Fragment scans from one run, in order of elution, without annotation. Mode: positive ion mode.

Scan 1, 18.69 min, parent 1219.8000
912.5734,7%
1061.6995,15%
1062.7162,8%
1089.5775,7%
1106.7711,11%
1107.6860,49%
1108.7112,17%
1118.7897,11%
1174.1432,20%
1174.7490,100%
1175.7042,38%
1176.7812,11%
1188.5660,13%
1189.8076,8%
1190.7119,22%
1191.6776,11%
1200.6613,64%
1201.6936,21%

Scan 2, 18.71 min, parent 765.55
507.5197,5%
508.3929,9%
608.5182,4%
620.4150,6%
638.2670,11%
656.2654,41%
657.2369,5%
674.2844,63%
675.3953,8%
692.2745,74%
693.4479,7%
710.3171,62%
711.4460,7%
727.6052,6%
728.2931,61%
729.3936,9%
746.3112,100%
747.4180,17%

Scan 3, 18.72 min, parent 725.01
327.3217,11%
442.5170,11%
469.7010,16%
506.5662,11%
562.3474,20%
574.4625,16%
612.1591,12%
626.4259,11%
651.2090,14%
665.3837,12%
670.6768,16%
688.4667,41%
689.5502,15%
705.6458,12%
706.3505,100%
707.3953,79%
708.6390,11%
715.8510,13%

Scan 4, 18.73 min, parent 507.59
154.9102,5%
171.0922,10%
199.1089,4%
243.0802,22%
259.1724,8%
287.1808,10%
381.2160,100%
382.2911,18%
421.3022,67%
422.3357,17%
435.3921,4%
489.2858,4%

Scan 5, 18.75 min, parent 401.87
239.1609,11%
322.6580,4%
325.7210,4%
327.3353,16%
334.2902,3%
336.3132,18%
343.2160,4%
365.2373,15%
366.0164,14%
374.2754,79%
374.9263,27%
383.2172,100%
383.9517,29%
392.3654,24%

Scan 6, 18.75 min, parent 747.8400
639.5539,8%
640.6393,4%
671.5771,100%
672.5935,39%
683.3999,3%
715.4802,66%
716.5256,22%

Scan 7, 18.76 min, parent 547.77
393.2592,7%
404.1450,3%
482.8710,4%
487.2656,3%
529.5928,12%
530.2427,100%

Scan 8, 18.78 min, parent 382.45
191.0109,9%
191.9384,4%
232.2206,9%
233.0602,3%
312.2923,3%
355.2498,6%
364.3598,24%
365.1927,6%
366.2980,100%
373.4388,3%
374.3688,8%

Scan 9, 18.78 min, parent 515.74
259.0890,25%
260.1018,7%
339.3672,7%
415.4942,3%
423.2809,100%
424.3384,20%
449.3430,4%
484.2408,4%
494.2301,4%
497.2719,17%
498.3428,10%
506.1729,9%

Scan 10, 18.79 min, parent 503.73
320.9761,3%
349.2997,11%
415.3525,4%
438.7376,5%
443.0173,7%
445.3392,4%
447.3785,4%
458.4927,5%
459.4716,9%
474.3718,5%
486.3353,100%
488.4600,3%
489.3120,6%
494.1251,7%
494.8464,11%

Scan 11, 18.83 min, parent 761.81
349.2640,8%
393.2838,17%
505.3618,10%
535.3750,22%
536.3412,9%
605.5612,8%
635.3199,23%
652.8419,8%
653.4706,22%
671.2944,38%
689.3039,44%
697.3090,12%
707.3444,48%
725.2478,72%
726.2598,7%
742.8578,29%
743.4833,100%
744.4960,22%

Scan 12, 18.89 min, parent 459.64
173.1382,24%
195.1386,16%
335.4157,16%
346.3597,53%
357.1905,26%
394.9805,26%
399.4518,100%
403.2526,30%
415.3575,52%
416.1166,16%
427.2767,24%
432.4048,18%
440.6619,16%
441.3484,70%
442.2805,77%
444.4922,16%
445.4333,53%
450.1718,31%

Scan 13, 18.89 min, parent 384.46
188.1074,100%
265.8303,13%
294.1108,52%
366.0761,99%

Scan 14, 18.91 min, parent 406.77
316.2613,52%
317.2573,10%
334.2645,100%
335.2336,21%

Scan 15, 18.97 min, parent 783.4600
351.3978,5%
374.4398,8%
383.2546,5%
401.4109,14%
402.0574,10%
557.3929,12%
654.9092,7%
671.4261,15%
672.5280,5%
673.2423,6%
739.6327,16%
740.7773,5%
747.5988,20%
748.8815,7%
751.9333,9%
764.5089,54%
765.5380,100%
766.5432,44%

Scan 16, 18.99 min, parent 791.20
406.2922,100%
407.2947,64%
534.3405,7%
583.7289,4%
660.3359,8%
661.5306,7%
677.5662,5%
707.4992,5%
726.3601,21%
727.4536,5%
745.8304,4%
754.4302,7%
755.5157,5%
758.6578,4%
759.4784,13%
762.8252,6%
772.5369,19%
773.4845,29%

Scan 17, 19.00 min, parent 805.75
697.5180,10%
729.6077,100%
730.5686,39%
733.4103,5%
741.3949,3%
773.5173,72%
774.5375,25%
787.3923,4%

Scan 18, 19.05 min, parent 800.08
335.1920,7%
475.5804,8%
543.1556,18%
544.2388,7%
561.3521,7%
562.2316,6%
573.4313,100%
574.5980,50%
579.1010,16%
627.5974,7%
644.4578,7%
692.2855,6%
755.4548,12%
768.4324,13%
780.0022,6%
781.4001,26%
782.3119,18%
783.8167,8%

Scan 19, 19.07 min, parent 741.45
375.4004,10%
419.4141,7%
463.3148,11%
479.3112,7%
585.2999,9%
602.3607,9%
609.4290,7%
627.5221,25%
628.4072,8%
641.5050,29%
651.2224,10%
669.3005,63%
687.2977,83%
704.7694,23%
705.3756,100%
722.8645,40%
723.4666,97%
724.6506,17%

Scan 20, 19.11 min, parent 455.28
130.0015,4%
147.0757,8%
291.3171,19%
308.2916,4%
326.2995,15%
409.0384,5%
410.1499,13%
419.3851,20%
420.1996,65%
437.1793,100%
438.1186,34%

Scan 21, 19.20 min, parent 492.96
240.2774,9%
330.6828,9%
390.3143,14%
412.6733,13%
427.2649,15%
432.3064,9%
446.7691,11%
455.1996,10%
456.0681,33%
460.2863,12%
462.1503,19%
464.3145,12%
474.3114,26%
475.2763,19%
477.2576,28%
478.1967,11%
479.2521,9%
483.1285,100%

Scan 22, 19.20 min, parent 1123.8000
422.2639,31%
499.6936,45%
567.5303,42%
637.5209,50%
746.4348,27%
787.3016,30%
876.0227,34%
897.3640,31%
993.3860,27%
998.0798,62%
1063.7711,26%
1087.5717,38%
1089.3636,27%
1091.3649,43%
1104.6215,54%
1105.4895,100%
1106.2223,27%
1106.9095,75%

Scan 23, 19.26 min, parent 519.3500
369.2926,37%
435.0548,20%
444.4865,40%
446.1410,22%
453.4985,30%
459.2843,39%
460.1885,39%
474.1182,49%
475.2596,57%
477.3817,27%
487.5193,21%
491.3807,43%
492.2581,31%
500.7397,73%
501.5462,60%
502.4405,87%
509.8011,100%
510.4770,64%

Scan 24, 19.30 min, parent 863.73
755.6068,8%
756.7004,4%
786.5795,6%
787.5587,100%
788.5830,40%
799.4801,4%
800.6116,4%
803.5449,7%
830.9103,9%
831.5927,67%
832.5485,33%
845.4735,4%

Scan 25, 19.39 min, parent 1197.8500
877.5331,12%
927.6136,7%
973.5565,8%
1040.6451,24%
1041.6891,11%
1068.8199,7%
1083.5906,12%
1084.6677,8%
1086.6200,56%
1087.7726,27%
1153.6986,100%
1154.7290,55%
1167.7499,18%
1168.8545,10%
1169.6906,22%
1170.7424,15%
1179.6471,65%
1180.6770,35%

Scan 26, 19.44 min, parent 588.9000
415.2150,9%
450.2394,5%
506.2435,24%
507.2663,6%
510.0058,6%
522.7585,8%
523.8098,5%
528.2531,13%
531.8704,7%
537.5623,6%
565.7015,6%
566.6138,6%
569.5660,4%
570.2477,6%
570.8923,6%
574.4222,29%
579.5238,100%
580.3722,4%

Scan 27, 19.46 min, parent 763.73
507.4152,82%
508.5155,22%
535.4203,7%
589.4855,5%
607.4827,48%
608.5153,15%
619.3619,9%
637.3229,14%
655.2441,40%
672.7173,8%
673.3188,56%
691.2414,70%
708.6251,6%
709.2648,52%
727.2496,65%
744.6847,17%
745.3710,100%
746.5636,15%

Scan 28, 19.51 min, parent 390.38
114.0273,5%
164.9614,3%
231.2478,11%
259.1671,12%
372.2129,100%
381.3322,4%

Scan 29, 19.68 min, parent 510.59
170.1087,38%
266.0865,96%
435.1102,18%
436.1260,18%
439.3130,44%
443.6720,57%
444.5219,32%
453.7629,49%
464.9378,29%
466.2440,31%
474.0252,31%
475.9579,19%
477.3596,21%
480.0307,26%
491.1231,22%
492.1583,63%
500.9413,100%
501.8782,26%

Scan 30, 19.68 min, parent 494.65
313.0560,19%
323.2222,13%
331.0263,26%
387.8348,12%
395.2677,16%
419.4078,20%
422.4758,21%
424.4918,14%
428.7258,27%
434.3387,11%
458.1816,17%
466.4067,14%
467.4789,18%
475.8440,100%
476.4733,82%
479.2578,38%
480.3477,29%
484.9596,30%

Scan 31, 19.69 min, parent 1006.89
402.1629,13%
459.0178,37%
460.3284,14%
477.3501,13%
498.4260,18%
515.2957,16%
530.3468,100%
656.5329,15%
657.3331,13%
674.2615,22%
747.1667,13%
805.1659,14%
860.0957,35%
870.4889,16%
878.2655,49%
893.5336,43%
974.6884,14%
988.4604,35%

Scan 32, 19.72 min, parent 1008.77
428.4722,38%
521.2958,36%
531.9849,37%
551.2925,49%
603.6451,51%
610.2241,33%
630.3017,48%
773.9169,34%
846.2020,54%
895.4165,32%
918.4169,55%
948.8816,82%
949.6947,56%
955.4657,32%
962.4895,32%
976.2991,43%
990.3857,73%
991.6604,100%

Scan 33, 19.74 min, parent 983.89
403.2909,14%
451.4255,17%
565.2734,14%
656.3260,15%
659.4580,98%
660.6393,37%
671.5679,14%
685.4622,20%
727.5953,14%
798.8646,18%
857.5779,14%
901.3058,20%
923.5900,27%
932.6897,17%
933.4507,14%
947.5293,16%
965.5018,100%
966.3816,17%

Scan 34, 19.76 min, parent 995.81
875.6139,19%
876.6897,10%
935.5208,100%
936.5828,49%

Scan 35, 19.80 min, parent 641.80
390.2490,8%
553.3427,13%
554.3134,78%
555.4088,30%
581.3328,35%
582.3241,12%
609.2378,44%
610.2953,16%
613.3521,7%
623.2583,100%
624.3652,39%

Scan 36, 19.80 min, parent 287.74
93.0253,7%
120.9608,12%
140.1269,7%
156.8913,7%
174.9101,100%
177.1516,23%
189.0317,28%
217.0713,12%
224.9397,11%
231.1637,18%
243.2240,7%
245.2560,33%
256.2263,14%
259.1336,10%
260.3194,13%
269.1844,17%
270.2265,25%
273.3187,7%

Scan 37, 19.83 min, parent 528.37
177.1865,26%
239.0676,4%
396.8039,5%
439.4963,4%
448.3414,4%
453.3999,11%
462.1349,47%
462.7609,24%
475.3401,3%
484.0996,3%
491.2403,7%
504.7010,4%
505.3664,7%
510.1171,6%
511.1601,4%
518.6769,100%
519.3557,67%

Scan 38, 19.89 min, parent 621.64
490.3522,4%
499.2819,4%
513.4030,4%
529.2394,3%
534.4021,7%
543.4724,17%
544.2286,100%
545.2184,44%
557.2725,16%
558.3462,6%
559.2784,10%
560.4700,5%
561.2946,17%
562.2593,12%
577.3663,5%
585.1132,4%
603.2250,36%
604.3561,14%

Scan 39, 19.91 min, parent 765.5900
602.4703,3%
620.4493,5%
638.4330,10%
639.4268,4%
656.2349,33%
657.3600,12%
673.2559,3%
674.3410,52%
675.3440,13%
692.2738,67%
693.3995,17%
709.7244,5%
710.3529,48%
711.4165,13%
728.2764,68%
729.3379,18%
746.2957,100%
747.3381,26%

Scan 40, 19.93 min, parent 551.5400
421.3826,22%
461.3738,80%
462.3433,29%
463.3126,30%
464.3566,12%
478.2056,12%
492.3792,18%
493.3250,39%
494.3471,16%
505.2963,57%
506.3641,20%
507.3839,24%
508.3337,14%
522.4429,20%
523.3816,100%
524.4467,32%
533.3580,89%
534.4006,30%

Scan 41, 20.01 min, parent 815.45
241.2527,5%
259.1449,11%
313.2393,18%
333.3221,8%
351.3438,4%
539.1459,11%
559.2076,8%
571.3339,13%
577.2471,3%
588.7159,13%
589.3180,100%
743.3037,3%
761.2830,5%
779.5270,5%
797.2205,23%

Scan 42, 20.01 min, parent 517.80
284.3420,14%
311.2146,13%
322.0213,14%
366.2499,28%
430.2489,14%
448.2444,56%
458.0345,15%
458.9078,18%
472.1936,23%
473.3898,32%
474.5247,100%
489.6931,17%
490.4907,19%
499.4282,38%
500.4587,32%
501.2368,14%
508.2024,20%
509.0007,15%

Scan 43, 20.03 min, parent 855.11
381.2400,8%
577.3996,11%
578.2061,11%
579.5630,8%
596.7347,10%
598.3575,19%
599.3730,10%
616.2275,10%
617.0295,8%
627.3886,23%
628.4758,100%
629.5455,46%
741.8489,7%
749.8938,8%
819.0906,10%
836.1337,47%
836.8364,17%
837.4785,66%

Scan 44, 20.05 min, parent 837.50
373.3036,6%
561.3595,3%
579.1790,17%
581.3582,11%
599.1594,23%
611.4594,100%
819.3884,5%

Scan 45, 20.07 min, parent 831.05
275.2753,11%
313.2164,11%
349.2368,8%
569.7045,6%
573.3857,7%
575.2942,14%
585.1616,19%
586.2338,35%
587.4874,100%
603.5256,10%
604.4619,33%
605.3821,33%
659.5861,5%
764.8802,7%
771.0948,6%
798.3264,7%
811.9719,18%
813.1746,52%

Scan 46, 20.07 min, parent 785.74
655.6053,4%
673.6185,16%
674.5163,5%
749.6333,9%
750.7498,4%
767.6545,100%
768.5978,37%

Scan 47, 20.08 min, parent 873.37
577.1265,4%
615.1783,7%
616.1422,10%
617.1731,5%
634.1124,3%
645.7180,4%
646.4354,43%
647.4692,14%
663.3665,21%
734.2709,10%
735.2500,7%
774.1881,11%
775.1411,6%
814.3590,4%
836.5613,6%
837.8323,4%
854.3267,100%
855.4126,41%

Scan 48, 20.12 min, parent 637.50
499.4042,3%
531.2382,12%
532.3608,6%
545.5397,8%
546.1700,100%
547.2036,42%
550.1658,5%
559.2518,25%
560.2606,10%
573.2146,11%
574.2465,6%
577.2077,22%
578.2403,11%
587.1125,10%
588.2627,4%
605.1566,15%
606.2405,5%
619.2705,10%

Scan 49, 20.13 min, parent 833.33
275.2487,7%
276.2097,6%
313.1699,11%
314.3280,5%
539.3997,6%
540.3199,6%
576.0551,7%
587.5396,47%
588.3851,100%
589.2246,21%
604.5851,8%
605.4972,18%
606.4507,51%
607.5808,9%
661.6825,5%
814.2931,42%
815.4231,24%
816.3937,5%

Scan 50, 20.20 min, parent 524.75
346.1875,21%
370.2909,16%
376.9927,11%
402.1991,30%
408.9101,15%
421.8482,19%
435.0862,28%
443.0508,18%
444.2058,9%
458.7886,65%
475.1725,38%
487.4165,32%
490.0771,18%
506.4862,16%
507.9837,100%
509.0856,14%
515.0234,45%
515.8541,10%

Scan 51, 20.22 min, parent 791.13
487.9850,13%
530.8181,14%
534.4869,14%
554.2501,18%
564.1559,15%
617.3278,15%
635.7338,15%
675.2760,24%
698.2789,33%
730.3307,24%
740.4790,20%
744.5901,24%
746.2767,14%
754.7102,17%
758.9954,33%
772.7257,100%
773.5315,72%
774.7576,72%

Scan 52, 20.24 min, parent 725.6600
283.1817,7%
469.5012,12%
549.3679,7%
569.5043,14%
578.2871,6%
612.4199,6%
635.1622,18%
653.3743,46%
664.3179,6%
671.2621,73%
683.5494,61%
684.5430,19%
688.6397,9%
689.3096,67%
707.1998,100%
708.4360,13%
716.1078,6%
717.3406,9%

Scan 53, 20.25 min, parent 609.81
515.3576,5%
531.3311,22%
532.3573,10%
559.2517,10%
560.4316,5%
563.3046,3%
577.2904,9%
591.2476,100%
592.3409,38%

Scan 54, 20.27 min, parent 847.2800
573.0957,3%
577.3415,11%
583.3433,11%
591.2675,6%
595.5796,5%
602.3264,6%
603.4097,4%
619.9982,17%
671.6015,5%
718.4619,3%
767.4974,3%
787.5146,5%
813.3596,4%
828.3965,29%
829.3217,100%
830.2294,4%

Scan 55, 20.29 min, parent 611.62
517.3589,4%
532.4174,3%
533.3636,18%
534.3365,3%
552.3308,3%
561.3311,10%
565.2852,4%
579.2435,8%
593.2639,100%
594.3364,16%

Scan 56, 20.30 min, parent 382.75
173.1832,14%
191.0983,21%
230.1200,16%
232.2604,19%
298.3649,14%
313.3311,14%
322.9086,14%
324.7136,27%
326.2433,19%
342.3819,21%
347.4292,15%
353.1855,38%
355.9061,67%
364.1689,100%
365.0348,69%
367.3864,20%
368.1606,63%
369.2963,55%

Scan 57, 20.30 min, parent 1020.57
289.0966,12%
362.0865,16%
370.4079,19%
402.2839,58%
443.2736,13%
459.2369,14%
475.1816,40%
477.0372,14%
512.1540,18%
512.9050,14%
544.3092,100%
747.2830,16%
787.1135,14%
805.3019,15%
859.7869,15%
860.4866,55%
878.1853,31%
985.3351,15%

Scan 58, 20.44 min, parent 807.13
265.1082,13%
429.1955,13%
464.4905,14%
539.2571,12%
563.3591,34%
568.1891,15%
577.4628,12%
579.6495,24%
601.5173,14%
692.3108,23%
737.8477,16%
747.1321,23%
747.7605,37%
771.4875,16%
774.5703,12%
775.9417,24%
788.4559,100%
789.6168,53%

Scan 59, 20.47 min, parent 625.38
521.3539,24%
522.2961,7%
537.6099,17%
538.3975,100%
539.4225,19%
565.3088,55%
566.2827,22%
581.2869,55%
582.4166,9%
593.2646,3%
607.2944,99%
608.2556,17%

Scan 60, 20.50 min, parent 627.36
522.3253,6%
523.3112,19%
537.6345,3%
538.4750,16%
539.3943,28%
540.3437,85%
541.3922,7%
565.1791,6%
566.3121,14%
567.3237,47%
568.2415,13%
581.1882,5%
582.5021,12%
583.3274,45%
584.3678,6%
595.2219,3%
609.2016,100%
610.3375,10%

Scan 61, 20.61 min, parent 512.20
239.1547,4%
380.1012,3%
409.3015,4%
436.9729,5%
445.1401,6%
445.8462,60%
475.0462,6%
488.4918,5%
493.2293,4%
502.1390,100%
502.8333,67%

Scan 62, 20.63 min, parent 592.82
334.3116,10%
352.1957,33%
353.2233,3%
517.3350,4%
533.3424,4%
556.3829,6%
564.3194,3%
565.4125,4%
574.3213,100%
575.4835,20%

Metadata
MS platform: LTQ Advantage Max spectrometer
Method: LTQ Advantage Max
Run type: standard
Title: Cyanobacteria, secondary metabolites
Repository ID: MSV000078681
